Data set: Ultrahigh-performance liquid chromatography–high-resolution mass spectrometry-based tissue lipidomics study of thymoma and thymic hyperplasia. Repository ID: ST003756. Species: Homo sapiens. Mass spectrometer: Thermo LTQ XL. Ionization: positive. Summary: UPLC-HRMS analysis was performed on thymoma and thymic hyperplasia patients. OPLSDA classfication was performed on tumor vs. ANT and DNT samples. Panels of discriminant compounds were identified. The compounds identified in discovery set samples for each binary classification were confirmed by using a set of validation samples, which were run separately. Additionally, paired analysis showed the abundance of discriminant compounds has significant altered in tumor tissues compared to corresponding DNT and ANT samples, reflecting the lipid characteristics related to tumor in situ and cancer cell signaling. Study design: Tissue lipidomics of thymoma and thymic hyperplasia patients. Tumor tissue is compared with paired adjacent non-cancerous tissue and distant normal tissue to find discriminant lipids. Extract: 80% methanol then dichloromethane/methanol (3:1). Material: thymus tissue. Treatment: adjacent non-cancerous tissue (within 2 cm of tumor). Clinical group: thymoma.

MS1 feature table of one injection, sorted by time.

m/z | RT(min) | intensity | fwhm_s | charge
910.747 | 15.81 | 3.1e3 | 12 | -
130.122 | 15.81 | 3.0e3 | 41 | -
123.055 | 15.83 | 4.7e4 | 216 | -
866.720 | 15.83 | 2.3e4 | 19 | 1
840.705 | 15.83 | 1.6e4 | 15 | 1
868.738 | 15.83 | 1.1e4 | 11 | 1
664.658 | 15.83 | 6.0e3 | 14 | 1
240.180 | 15.83 | 4.2e3 | 61 | -
696.684 | 15.83 | 3.4e3 | 26 | -
854.706 | 15.83 | 3.1e3 | 18 | -
857.726 | 15.83 | 2.8e3 | 10 | -
920.769 | 15.85 | 3.9e4 | 8 | 1
838.747 | 15.85 | 4.3e3 | 65 | 1
810.716 | 15.85 | 3.9e3 | 34 | -
892.737 | 15.86 | 5.4e4 | 7 | 1
948.339 | 15.86 | 2.2e4 | 8 | 1
942.751 | 15.86 | 1.5e4 | 6 | 1
102.258 | 15.86 | 1.4e4 | 5 | -
102.125 | 15.86 | 8.4e3 | 5 | -
102.480 | 15.86 | 7.4e3 | 4 | -
102.128 | 15.86 | 7.2e3 | 7 | -
100.075 | 15.86 | 5.8e3 | 21 | -
970.782 | 15.88 | 1.1e4 | 6 | 1
1012.850 | 15.88 | 4.7e3 | 25 | 1
647.555 | 15.88 | 3.6e3 | 19 | -
104.106 | 15.90 | 2.8e4 | 95 | -
878.778 | 15.90 | 4.9e3 | 46 | -
388.340 | 15.90 | 4.5e3 | 80 | -
911.810 | 15.90 | 4.5e3 | 9 | -
904.793 | 15.90 | 4.0e3 | 34 | 1
766.690 | 15.92 | 6.6e4 | 9 | 1
712.643 | 15.92 | 4.4e4 | 9 | 1
892.794 | 15.92 | 4.3e4 | 15 | 1
776.673 | 15.92 | 1.1e4 | 16 | 1
114.065 | 15.92 | 8.3e3 | 19 | -
1055.294 | 15.92 | 5.1e3 | 5 | 1
116.081 | 15.92 | 4.0e3 | 40 | -
201.008 | 15.92 | 3.5e3 | 44 | -
758.634 | 15.92 | 3.0e3 | 28 | -
920.825 | 15.93 | 3.4e4 | 15 | 1
